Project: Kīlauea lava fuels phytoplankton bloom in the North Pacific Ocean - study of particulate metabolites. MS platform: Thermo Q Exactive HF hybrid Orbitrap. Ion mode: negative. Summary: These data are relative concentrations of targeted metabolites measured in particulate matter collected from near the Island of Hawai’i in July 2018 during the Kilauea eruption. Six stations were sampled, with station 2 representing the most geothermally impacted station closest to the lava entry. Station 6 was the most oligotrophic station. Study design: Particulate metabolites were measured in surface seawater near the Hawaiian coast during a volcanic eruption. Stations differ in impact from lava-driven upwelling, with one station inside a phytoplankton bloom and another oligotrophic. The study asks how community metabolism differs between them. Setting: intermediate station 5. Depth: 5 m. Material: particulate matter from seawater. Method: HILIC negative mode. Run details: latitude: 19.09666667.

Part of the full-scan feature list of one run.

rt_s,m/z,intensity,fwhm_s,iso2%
844,176.9563,1.1e5,34,-
845,226.0542,3.4e5,163,-
845,206.9522,3.0e5,106,-
845,61.0270,1.9e5,17,-
845,87.0440,1.7e5,27,-
845,129.0911,9.0e4,64,-
845,311.8980,7.4e4,12,-
845,324.0404,6.3e4,5,-
845,210.0593,3.4e5,20,-
845,213.0738,3.2e5,15,-
845,135.9818,1.1e5,9,-
845,149.9619,1.0e5,41,-
845,218.9698,8.6e4,29,-
846,92.0243,1.1e5,6,-
846,199.1699,8.3e4,15,-
846,250.9630,6.8e4,20,-
847,207.9532,7.7e4,20,-
847,85.0283,7.5e4,17,-
848,61.0011,3.0e5,6,-
848,150.9586,1.1e5,73,-
848,101.0233,9.3e4,17,-
849,310.8978,8.4e4,10,-
849,212.8720,8.1e4,23,-
850,60.9739,8.9e4,11,-
850,134.8937,8.4e4,17,-
850,148.1124,7.6e4,9,-
851,270.0662,1.1e5,20,-
851,311.3985,1.0e5,33,-
851,171.1384,8.8e4,26,-
852,75.0076,1.2e5,68,-
852,94.9631,8.1e4,11,-
853,93.0334,2.7e5,18,-
853,104.9852,1.4e5,43,-
853,174.9405,1.1e5,35,-
853,98.0236,8.5e4,17,-
853,129.0547,6.7e4,6,-
853,170.9961,5.2e4,7,-
854,214.0797,2.9e5,24,-
854,251.4231,8.2e4,9,-
854,312.8972,7.2e4,10,-
854,103.9978,6.4e4,12,-
855,92.0494,2.5e5,21,-
855,122.9511,7.4e4,21,-
855,61.0366,6.9e4,7,-
856,116.9275,3.0e5,198,-
856,101.0597,1.2e5,45,-
856,130.9828,7.2e4,10,-
856,150.9496,2.3e5,9,-
856,161.9793,9.7e4,34,-
856,208.9406,7.9e4,18,-
856,81.0446,6.4e4,7,-
857,223.0457,2.6e5,8,-
857,208.9496,9.9e4,29,-
857,256.2365,9.8e4,17,-
857,228.0701,9.2e4,12,-
857,283.6294,8.4e4,26,-
857,117.0183,8.3e4,11,-
857,193.9729,7.9e4,7,-
857,129.0911,6.6e4,8,-
857,117.9277,5.1e4,6,-
858,138.0187,5.5e4,5,-
859,60.8719,7.1e4,10,-
860,149.0084,1.5e5,6,-
860,162.9761,1.2e5,6,-
860,110.9335,7.2e4,5,-
861,127.8963,1.7e5,45,-
862,61.0169,1.4e5,5,-
864,339.9046,3.3e5,57,-
866,254.8945,3.6e5,7,-
875,332.8477,2.9e5,14,-
880,428.8098,3.6e5,20,-
880,96.9835,3.6e5,20,-
880,194.2287,3.1e5,8,-
881,652.7069,2.2e5,10,-
883,60.9567,2.0e5,46,-
884,560.8767,3.1e5,14,-
887,135.9441,3.0e5,24,-
888,434.8159,3.2e5,14,-
888,227.7445,3.1e5,17,-
888,205.1594,3.0e5,269,-
888,75.9934,2.6e5,5,-
891,97.2002,2.5e5,8,-
891,428.8093,2.2e5,5,-
893,214.0802,2.4e5,20,-
893,180.9120,2.2e5,28,-
894,61.0169,2.1e5,10,-
895,283.2646,3.6e5,38,-
895,258.8744,2.6e5,22,-
896,170.8831,2.2e5,16,-
896,156.9958,2.0e5,17,-
897,337.8349,2.5e5,11,-
898,257.8778,2.0e5,19,-
898,155.9061,1.8e5,23,-
899,326.8480,2.6e5,5,-
899,234.8705,2.3e5,11,-
900,139.0062,2.0e5,15,-
900,96.9236,1.7e5,12,-
900,450.7793,1.7e5,13,-
900,238.8794,1.4e5,16,-
901,249.9704,1.8e5,26,-
902,219.8934,1.8e5,7,-
902,141.0007,1.8e5,5,-
902,264.8996,1.5e5,18,-
903,338.8312,3.2e5,26,-
903,555.7376,1.5e5,17,-
903,75.0076,1.4e5,29,-
903,259.8397,1.4e5,9,-
903,535.7676,1.2e5,8,-
903,96.8700,2.6e5,7,-
903,97.0473,2.2e5,7,-
904,165.9350,2.0e5,7,-
905,227.7491,2.5e5,4,-
905,166.9317,1.7e5,19,-
905,386.8172,1.4e5,15,-
906,272.8549,3.0e5,19,-
906,61.0270,1.9e5,57,-
906,350.8675,1.2e5,33,-
908,95.9792,1.6e5,15,-
909,256.2365,1.0e5,9,-
910,210.9080,3.1e5,48,-
910,222.9254,1.3e5,21,-
910,554.7379,1.3e5,9,-
910,212.8965,8.0e4,11,-
911,274.8880,2.2e5,29,-
911,140.9325,1.1e5,10,-
912,87.0440,1.8e5,145,-
912,495.7690,1.2e5,9,-
913,94.9559,2.2e5,97,-
913,326.8482,2.1e5,13,-
913,60.9475,2.2e5,94,-
913,268.8990,1.3e5,16,-
913,503.7581,1.1e5,6,-
913,174.9407,9.8e4,7,-
914,385.8180,1.7e5,20,-
914,154.9128,1.1e5,15,-
914,287.8504,9.5e4,6,-
914,326.3502,7.6e4,7,-
914,149.0083,7.4e4,7,-
915,196.8850,1.9e5,22,-
916,214.0799,2.4e5,71,-
916,176.9326,1.6e5,23,-
916,191.0193,7.4e4,27,-
917,252.9149,2.0e5,16,-
917,218.9443,9.8e4,7,-
917,443.7896,7.2e4,5,-
918,175.9364,8.3e4,20,-
918,397.8024,6.8e4,12,-
919,333.8382,8.3e4,11,-
919,63.9996,7.9e4,8,-
920,120.9538,1.3e5,15,-
921,130.9827,6.7e4,8,-
921,135.9817,6.6e4,7,-
922,89.0233,9.4e4,118,-
923,196.9277,1.9e5,39,-
923,446.2877,6.4e4,9,-
924,132.8669,2.0e5,35,-
924,60.9758,9.8e4,12,-
924,227.8817,6.9e4,7,-
925,165.0187,8.0e4,21,-
926,134.8643,1.4e5,24,-
926,288.8491,1.0e5,12,-
928,107.0352,3.0e5,13,-
928,93.9596,8.7e4,50,-
929,256.2365,8.4e4,12,-
929,295.8394,5.8e4,10,-
930,174.9406,8.1e4,15,-
930,136.8621,5.0e4,6,-
931,166.9318,8.6e4,11,-
931,162.9761,7.1e4,13,-
931,110.9249,7.1e4,14,-
931,337.3355,5.6e4,5,-
932,109.0397,2.4e5,10,-
932,213.0738,1.9e5,6,-
933,128.9671,1.2e5,21,-
933,212.8344,6.7e4,10,-
934,117.0397,1.6e5,121,-
934,60.9739,1.2e5,23,-
935,166.9273,5.0e4,7,-
936,247.8716,9.4e4,10,-
937,61.0094,1.2e5,58,-
937,61.0061,8.9e4,21,-
938,60.8701,3.3e5,7,-
938,98.9657,2.9e5,67,-
938,214.8324,8.8e4,30,-
939,88.9869,1.8e5,19,-
939,87.0076,1.0e5,7,-
939,287.8502,9.1e4,21,-
940,276.8666,1.1e5,11,-
940,149.9618,8.0e4,16,-
940,129.0548,7.5e4,19,-
941,152.9470,8.9e4,42,-
943,60.9738,1.3e5,30,-
943,60.9793,1.1e5,15,-
944,121.0509,1.1e5,9,-
944,170.8831,6.0e4,6,-
945,140.9647,8.2e4,44,-
945,318.8274,7.2e4,4,-
946,96.7137,7.8e4,19,-
947,237.8713,3.1e5,27,-
948,239.8713,2.0e5,20,-
